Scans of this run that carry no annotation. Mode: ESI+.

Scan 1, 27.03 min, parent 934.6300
{"mz": [283.0062, 286.9701, 581.3744, 605.6332, 629.6477, 652.6785, 673.6037, 674.6274, 676.6421, 738.6683, 878.6867, 889.7158, 898.7051, 899.7247, 905.6173, 916.6592, 917.5470], "rel_int": [13, 10, 4, 4, 4, 7, 20, 100, 11, 6, 13, 4, 8, 8, 9, 42, 13]}

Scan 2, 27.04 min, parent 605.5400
{"mz": [135.0538, 137.0764, 149.0909, 151.0720, 163.0901, 165.1190, 177.0816, 245.1738, 246.1978, 247.1914, 248.2008, 249.2092, 263.1841, 264.1937, 265.2198, 266.2129, 267.2273, 268.2274, 313.2641, 314.2509, 319.2380, 320.2475, 321.2476, 322.2627, 323.2770, 339.3517, 340.3882, 341.2839, 342.2968, 343.2926, 530.5380, 531.5264, 548.4657, 549.3737, 587.5262, 605.5419], "rel_int": [5, 3, 6, 4, 4, 4, 3, 4, 3, 13, 5, 5, 7, 7, 55, 27, 17, 4, 4, 5, 8, 11, 13, 7, 3, 2, 3, 22, 34, 13, 11, 10, 4, 8, 8, 100]}

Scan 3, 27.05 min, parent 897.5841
{"mz": [219.1734, 259.1682, 897.5834], "rel_int": [14, 100, 79]}

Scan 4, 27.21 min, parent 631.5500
{"mz": [145.0473, 147.0741, 159.0557, 161.1283, 163.0982, 164.1124, 173.0753, 175.0845, 176.0936, 187.1074, 189.1131, 201.1013, 202.0977, 203.1226, 204.1582, 215.1304, 267.2342, 268.2081, 271.2099, 272.2021, 289.2263, 290.2292, 291.2278, 327.2657, 328.2541, 341.2939, 342.2942, 343.3087, 345.2592, 346.2611, 347.2781, 538.5269, 556.5467, 557.5493, 574.6008, 613.5137], "rel_int": [10, 6, 6, 8, 17, 8, 6, 10, 7, 8, 11, 9, 6, 8, 6, 8, 20, 21, 12, 14, 23, 24, 7, 9, 12, 14, 18, 10, 69, 100, 24, 7, 19, 9, 10, 8]}

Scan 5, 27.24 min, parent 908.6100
{"mz": [283.1112, 445.2555, 494.5451, 539.2340, 542.4377, 599.6631, 623.4659, 626.6851, 628.5797, 629.5948, 647.6849, 648.5678, 650.5917, 652.6241, 666.5067, 690.4542, 712.7369, 722.6704, 750.7482, 779.8582, 790.4578, 817.7042, 819.6702, 822.3919, 835.7953, 848.3953, 849.6399, 851.7435, 852.7101, 864.6597, 872.7143, 873.5511, 878.6727, 879.6717, 890.5711, 891.5562], "rel_int": [10, 6, 6, 10, 6, 7, 7, 8, 12, 7, 16, 100, 29, 7, 6, 8, 8, 7, 6, 8, 6, 10, 9, 10, 6, 9, 11, 7, 21, 7, 9, 21, 5, 60, 80, 22]}

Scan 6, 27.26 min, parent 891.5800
{"mz": [539.4097, 629.5859, 630.5933, 631.5858, 651.5540, 706.6102, 835.2835, 855.7909, 862.7026, 873.5853, 874.6174], "rel_int": [7, 19, 27, 100, 4, 10, 4, 5, 7, 36, 9]}

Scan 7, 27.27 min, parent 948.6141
{"mz": [286.3084, 309.2528, 448.6678, 561.7499, 629.6055, 634.8680, 637.4833, 653.6948, 666.8085, 676.5194, 688.6531, 689.5342, 707.4724, 727.5935, 737.9197, 745.4254, 748.7124, 763.5328, 801.3261, 807.6482, 808.8010, 819.5687, 857.6265, 875.5962, 890.7313, 892.7960, 901.8817, 902.8492, 903.9488, 904.9265, 905.7934, 913.5712, 920.8279, 930.7610, 931.7723, 940.0427], "rel_int": [9, 7, 7, 5, 43, 7, 5, 8, 6, 7, 18, 7, 11, 7, 5, 8, 6, 9, 8, 5, 5, 15, 5, 9, 6, 9, 6, 13, 5, 9, 7, 21, 10, 100, 56, 9]}

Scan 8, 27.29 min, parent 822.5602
{"mz": [184.0224, 233.1637, 339.2948, 387.3589, 449.4529, 485.3921, 536.5855, 550.4861, 552.4987, 559.3877, 563.5505, 578.5329, 609.5594, 610.5551, 611.4597, 624.5715, 628.6180, 638.5972, 651.6461, 655.5841, 679.3926, 680.5022, 682.6292, 683.6165, 697.6487, 708.6559, 725.5836, 787.4764, 788.5645, 791.6111, 805.0294, 805.6442, 806.5464, 815.0735], "rel_int": [21, 10, 15, 7, 5, 4, 5, 5, 6, 4, 96, 4, 6, 43, 4, 5, 5, 36, 9, 4, 5, 6, 11, 4, 4, 8, 5, 14, 5, 4, 19, 100, 40, 6]}

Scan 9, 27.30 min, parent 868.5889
{"mz": [184.0002, 454.3594, 497.2651, 508.5046, 564.2485, 577.6830, 584.2606, 600.3527, 627.5965, 628.5958, 683.6885, 728.5911, 770.5373, 781.5591, 809.5906, 832.5969, 833.5505, 850.6417, 851.5710], "rel_int": [11, 20, 4, 7, 6, 4, 8, 7, 5, 4, 18, 4, 10, 5, 9, 13, 5, 100, 7]}

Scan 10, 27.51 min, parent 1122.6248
{"mz": [289.1674, 475.3005, 493.3168, 573.3325, 741.4371, 759.3824, 857.4835, 909.4903, 989.5433, 1007.5568, 1104.9055, 1105.7284], "rel_int": [12, 5, 4, 18, 6, 8, 100, 9, 13, 8, 10, 22]}

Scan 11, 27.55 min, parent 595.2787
{"mz": [239.1770, 321.9865, 578.1921], "rel_int": [34, 26, 100]}

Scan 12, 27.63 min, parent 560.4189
{"mz": [218.1758, 238.2521, 239.2053, 251.2032, 264.2942, 298.2447, 316.3752, 335.4083, 417.2410, 426.4267, 448.2774, 473.4008, 486.5158, 487.5087, 498.4091, 500.4422, 501.4369, 502.3847, 503.4305, 504.3622, 514.4974, 522.5336, 524.4435, 525.5052, 530.2666, 532.5673, 542.4914, 543.4290, 551.6991], "rel_int": [6, 5, 8, 10, 4, 6, 5, 5, 7, 5, 4, 13, 7, 6, 4, 17, 10, 4, 6, 75, 21, 6, 16, 5, 4, 5, 100, 60, 10]}

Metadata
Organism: Homo sapiens
Instrument: LTQ Orbitrap Velos
Preparation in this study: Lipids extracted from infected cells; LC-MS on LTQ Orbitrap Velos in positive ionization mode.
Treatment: icSARS-CoV infection
Time: 72 h post-infection
Dose: MOI 5
Method: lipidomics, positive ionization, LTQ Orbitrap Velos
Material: cells
Strain: 2B4
Study: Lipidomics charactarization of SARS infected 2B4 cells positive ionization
